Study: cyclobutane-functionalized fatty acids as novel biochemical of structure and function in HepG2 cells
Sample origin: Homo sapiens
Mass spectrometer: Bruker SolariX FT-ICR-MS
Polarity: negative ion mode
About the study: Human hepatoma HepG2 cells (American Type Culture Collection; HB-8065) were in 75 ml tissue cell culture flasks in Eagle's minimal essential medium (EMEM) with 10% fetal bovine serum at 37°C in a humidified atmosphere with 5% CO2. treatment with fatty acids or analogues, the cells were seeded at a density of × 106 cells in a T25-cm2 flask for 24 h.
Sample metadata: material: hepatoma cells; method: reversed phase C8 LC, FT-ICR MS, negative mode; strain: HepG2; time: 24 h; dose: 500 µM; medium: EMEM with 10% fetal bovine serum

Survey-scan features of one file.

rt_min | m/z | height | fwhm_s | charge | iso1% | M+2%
12.64 | 475.203 | 1.5e5 | 10 | - | - | -
12.64 | 671.067 | 9.3e4 | 10 | - | - | -
12.64 | 143.731 | 7.7e4 | 6 | - | - | -
12.69 | 431.184 | 9.0e4 | 9 | - | - | -
12.70 | 806.570 | 1.3e5 | 33 | - | - | -
13.01 | 671.067 | 1.2e5 | 37 | - | - | -
13.25 | 650.290 | 7.6e4 | 8 | - | - | -
13.43 | 981.097 | 9.2e4 | 16 | - | - | -
13.57 | 388.151 | 9.1e4 | 6 | - | - | -
13.60 | 827.081 | 1.2e5 | 53 | - | - | -
13.78 | 433.134 | 9.7e4 | 7 | - | - | -
13.82 | 807.573 | 1.2e5 | 13 | - | - | -
13.84 | 388.151 | 1.3e5 | 13 | - | - | -
14.05 | 832.584 | 9.4e4 | 8 | - | - | -
14.06 | 671.067 | 1.3e5 | 32 | - | - | -
14.13 | 828.554 | 7.6e4 | 9 | - | - | -
14.16 | 650.497 | 8.2e4 | 6 | - | - | -
14.19 | 790.539 | 1.0e5 | 8 | - | - | -
14.40 | 911.530 | 1.5e5 | 13 | - | - | -
14.43 | 832.585 | 7.6e4 | 8 | - | - | -
14.49 | 868.510 | 1.4e5 | 19 | - | - | -
14.63 | 648.391 | 1.5e5 | 7 | - | - | -
14.70 | 790.539 | 1.1e5 | 9 | - | - | -
14.76 | 309.171 | 1.2e5 | 14 | - | - | -
14.87 | 671.067 | 1.1e5 | 12 | - | - | -
14.91 | 828.554 | 7.0e4 | 9 | - | - | -
15.02 | 353.197 | 1.5e5 | 12 | - | - | -
15.05 | 827.081 | 9.8e4 | 25 | - | - | -
15.09 | 485.271 | 1.5e5 | 13 | - | - | -
15.10 | 529.296 | 9.3e4 | 11 | - | - | -
15.10 | 854.568 | 8.0e4 | 9 | - | - | -
15.16 | 573.321 | 8.4e4 | 6 | - | - | -
15.18 | 981.098 | 8.8e4 | 9 | - | - | -
15.18 | 617.346 | 7.8e4 | 5 | - | - | -
15.34 | 312.169 | 9.7e4 | 10 | - | - | -
15.40 | 802.539 | 7.3e4 | 10 | - | - | -
15.43 | 776.524 | 8.6e4 | 6 | - | - | -
15.48 | 833.589 | 8.2e4 | 9 | - | - | -
15.58 | 802.539 | 1.0e5 | 7 | - | - | -
15.67 | 671.067 | 1.4e5 | 79 | - | - | -
15.70 | 829.557 | 1.2e5 | 8 | - | - | -
15.91 | 829.556 | 9.0e4 | 7 | - | - | -
15.94 | 827.082 | 1.3e5 | 46 | - | - | -
15.94 | 368.215 | 7.3e4 | 6 | - | - | -
16.05 | 587.336 | 1.4e5 | 13 | - | - | -
16.08 | 816.554 | 1.0e5 | 6 | - | - | -
16.11 | 543.312 | 1.3e5 | 15 | - | - | -
16.12 | 456.265 | 1.2e5 | 6 | - | - | -
16.12 | 450.256 | 1.2e5 | 13 | - | - | -
16.12 | 631.361 | 1.1e5 | 11 | - | - | -
16.27 | 268.874 | 7.3e4 | 13 | - | - | -
16.58 | 829.557 | 9.4e4 | 9 | - | - | -
16.85 | 777.528 | 9.9e4 | 9 | - | - | -
16.99 | 817.557 | 1.2e5 | 8 | - | - | -
16.99 | 538.306 | 1.0e5 | 7 | - | - | -
17.02 | 803.542 | 1.0e5 | 22 | - | - | -
17.21 | 817.557 | 9.4e4 | 10 | - | - | -
17.24 | 777.528 | 9.4e4 | 11 | - | - | -
17.30 | 829.556 | 1.3e5 | 15 | - | - | -
17.42 | 747.547 | 9.9e4 | 19 | - | - | -
17.45 | 538.306 | 1.1e5 | 22 | - | - | -
17.45 | 827.083 | 8.9e4 | 14 | - | - | -
17.46 | 671.067 | 1.3e5 | 48 | - | - | -
17.46 | 829.557 | 1.2e5 | 15 | - | - | -
17.49 | 806.551 | 1.3e5 | 40 | - | - | -
17.49 | 502.286 | 9.4e4 | 9 | - | - | -
17.60 | 827.081 | 1.3e5 | 4 | - | - | -
17.67 | 321.208 | 1.1e5 | 10 | - | - | -
17.75 | 981.096 | 1.1e5 | 5 | - | - | -
18.03 | 671.067 | 1.3e5 | 42 | - | - | -
18.12 | 599.309 | 1.4e5 | 11 | - | - | -
18.27 | 981.097 | 1.0e5 | 6 | - | - | -
18.30 | 827.082 | 1.4e5 | 54 | - | - | -
18.33 | 816.554 | 1.0e5 | 6 | - | - | -
18.51 | 817.557 | 9.5e4 | 11 | - | - | -
18.69 | 806.552 | 1.5e5 | 22 | - | - | -
18.87 | 778.541 | 1.3e5 | 17 | - | - | -
18.91 | 830.589 | 8.2e4 | 4 | - | - | -
18.93 | 854.567 | 1.2e5 | 56 | 1 | 77 | -
18.96 | 858.600 | 1.0e5 | 10 | - | - | -
18.97 | 817.557 | 1.3e5 | 21 | - | - | -
19.02 | 830.547 | 1.1e5 | 11 | - | - | -
19.03 | 268.537 | 5.9e4 | 9 | - | - | -
19.09 | 806.590 | 1.1e5 | 21 | - | - | -
19.11 | 830.589 | 1.0e5 | 5 | - | - | -
19.17 | 805.538 | 8.3e4 | 10 | - | - | -
19.18 | 827.081 | 1.3e5 | 35 | - | - | -
19.30 | 776.580 | 1.2e5 | 7 | - | - | -
19.35 | 803.607 | 1.1e5 | 8 | - | - | -
19.39 | 858.598 | 9.5e4 | 12 | - | - | -
19.42 | 817.556 | 1.0e5 | 16 | - | - | -
19.45 | 804.524 | 1.0e5 | 9 | - | - | -
19.51 | 804.585 | 9.5e4 | 12 | - | - | -
19.53 | 671.067 | 1.4e5 | 18 | - | - | -
19.60 | 805.536 | 9.9e4 | 8 | - | - | -
19.61 | 506.317 | 1.4e5 | 9 | - | - | -
19.61 | 828.553 | 1.0e5 | 13 | - | - | -
19.63 | 830.589 | 1.0e5 | 10 | - | - | -
19.64 | 804.524 | 9.7e4 | 5 | - | - | -
19.67 | 806.540 | 7.9e4 | 9 | - | - | -
19.76 | 791.543 | 1.3e5 | 8 | - | - | -
19.76 | 511.465 | 1.3e5 | 11 | - | - | -
19.81 | 268.874 | 7.1e4 | 54 | - | - | -
19.85 | 816.553 | 1.4e5 | 13 | - | - | -
19.85 | 805.578 | 1.2e5 | 30 | - | - | -
19.93 | 830.589 | 1.2e5 | 13 | - | - | -
20.03 | 791.543 | 8.4e4 | 13 | - | - | -
20.08 | 465.298 | 1.3e5 | 10 | - | - | -
20.08 | 804.513 | 9.0e4 | 6 | - | - | -
20.12 | 671.067 | 1.4e5 | 40 | - | - | -
20.15 | 806.590 | 1.2e5 | 23 | - | - | -
20.26 | 802.538 | 8.7e4 | 8 | - | - | -
20.27 | 831.635 | 7.6e4 | 10 | - | - | -
20.29 | 276.875 | 1.2e5 | 121 | - | - | -
20.33 | 805.526 | 8.2e4 | 23 | - | - | -
20.36 | 858.599 | 1.2e5 | 21 | - | - | -
20.41 | 403.302 | 1.4e5 | 10 | - | - | -
20.41 | 802.538 | 1.1e5 | 8 | - | - | -
20.44 | 671.067 | 1.4e5 | 36 | - | - | -
20.51 | 807.556 | 1.5e5 | 29 | - | - | -
20.51 | 277.209 | 6.6e4 | 35 | - | - | -
20.56 | 805.588 | 9.5e4 | 15 | - | - | -
20.57 | 804.598 | 8.5e4 | 12 | - | - | -
20.66 | 804.585 | 1.4e5 | 8 | - | - | -
20.66 | 268.874 | 6.3e4 | 12 | - | - | -
20.70 | 858.598 | 9.3e4 | 13 | - | - | -
20.70 | 650.145 | 7.1e4 | 5 | - | - | -
20.75 | 806.539 | 8.7e4 | 12 | - | - | -
20.76 | 833.589 | 1.4e5 | 68 | - | - | -
20.76 | 981.096 | 1.2e5 | 8 | - | - | -
20.79 | 872.539 | 1.1e5 | 9 | - | - | -
20.82 | 804.596 | 1.0e5 | 13 | - | - | -
20.90 | 805.527 | 7.5e4 | 6 | - | - | -
21.06 | 1564.067 | 1.1e5 | 6 | - | - | -
21.12 | 277.209 | 6.8e4 | 19 | - | - | -
21.20 | 1068.820 | 1.2e5 | 13 | - | - | -
21.27 | 807.557 | 1.2e5 | 6 | - | - | -
21.32 | 804.513 | 9.3e4 | 23 | - | - | -
21.33 | 831.593 | 1.0e5 | 5 | - | - | -
21.36 | 833.588 | 1.3e5 | 6 | - | - | -
21.38 | 804.585 | 1.4e5 | 58 | - | - | -
21.48 | 776.580 | 1.2e5 | 32 | - | - | -
21.48 | 776.525 | 1.1e5 | 13 | - | - | -
21.50 | 268.874 | 6.0e4 | 15 | - | - | -
21.54 | 402.297 | 8.7e4 | 115 | - | - | -
21.59 | 830.590 | 1.4e5 | 10 | - | - | -
21.60 | 804.596 | 8.7e4 | 9 | - | - | -
21.63 | 720.521 | 1.2e5 | 19 | - | - | -
21.65 | 856.583 | 1.5e5 | 39 | - | - | -
21.66 | 831.593 | 9.6e4 | 14 | - | - | -
21.72 | 827.081 | 1.3e5 | 42 | - | - | -
21.74 | 798.508 | 1.1e5 | 7 | - | - | -
21.81 | 148.641 | 1.1e5 | 9 | - | - | -
21.82 | 776.525 | 1.1e5 | 8 | - | - | -
21.87 | 617.536 | 1.4e5 | 13 | - | - | -
21.87 | 297.269 | 1.0e5 | 13 | - | - | -
21.88 | 148.642 | 1.4e5 | 10 | - | - | -
21.88 | 1031.810 | 1.3e5 | 8 | - | - | -
21.90 | 297.789 | 1.2e5 | 10 | 2 | 55 | -
21.93 | 595.578 | 1.2e5 | 11 | - | - | -
21.93 | 352.303 | 8.8e4 | 5 | - | - | -
21.94 | 618.539 | 9.0e4 | 7 | - | - | -
22.09 | 830.589 | 1.4e5 | 16 | - | - | -
22.09 | 825.526 | 1.2e5 | 20 | - | - | -
22.09 | 808.577 | 1.0e5 | 6 | - | - | -
22.11 | 833.588 | 9.7e4 | 8 | - | - | -
22.12 | 807.557 | 1.4e5 | 8 | - | - | -
22.12 | 775.577 | 1.4e5 | 30 | - | - | -
22.17 | 831.593 | 8.9e4 | 4 | - | - | -
22.20 | 277.209 | 6.1e4 | 6 | - | - | -
22.23 | 1564.067 | 1.4e5 | 17 | 1 | 63 | -
22.24 | 804.585 | 1.4e5 | 30 | - | - | -
22.24 | 268.537 | 1.3e5 | 43 | - | - | -
22.30 | 402.297 | 7.3e4 | 27 | - | - | -
22.35 | 850.536 | 1.2e5 | 18 | - | - | -
22.35 | 802.539 | 8.8e4 | 19 | - | - | -
22.36 | 804.524 | 1.5e5 | 39 | - | - | -
22.39 | 780.547 | 1.4e5 | 6 | - | - | -
22.39 | 276.875 | 1.1e5 | 42 | - | - | -
22.42 | 830.589 | 1.4e5 | 17 | - | - | -
22.47 | 808.577 | 1.2e5 | 12 | - | - | -
22.51 | 804.513 | 9.8e4 | 10 | - | - | -
22.54 | 671.067 | 1.5e5 | 37 | - | - | -
22.54 | 857.586 | 1.3e5 | 24 | - | - | -
22.56 | 776.526 | 1.4e5 | 45 | - | - | -
22.57 | 850.536 | 1.5e5 | 15 | - | - | -
22.57 | 311.293 | 8.0e4 | 6 | - | - | -
22.59 | 297.277 | 1.5e5 | 14 | - | - | -
22.71 | 649.967 | 8.8e4 | 10 | - | - | -
22.81 | 769.483 | 1.2e5 | 5 | - | - | -
22.93 | 821.513 | 1.2e5 | 6 | - | - | -
22.93 | 650.024 | 8.2e4 | 7 | - | - | -
22.96 | 459.196 | 7.5e4 | 7 | - | - | -
23.20 | 723.483 | 7.9e4 | 6 | - | - | -
23.23 | 981.098 | 8.6e4 | 7 | - | - | -
23.24 | 750.500 | 9.9e4 | 15 | - | - | -
23.24 | 824.523 | 6.9e4 | 8 | - | - | -
23.29 | 830.590 | 1.2e5 | 31 | - | - | -
23.33 | 722.481 | 1.3e5 | 39 | - | - | -
23.36 | 268.537 | 7.3e4 | 30 | - | - | -
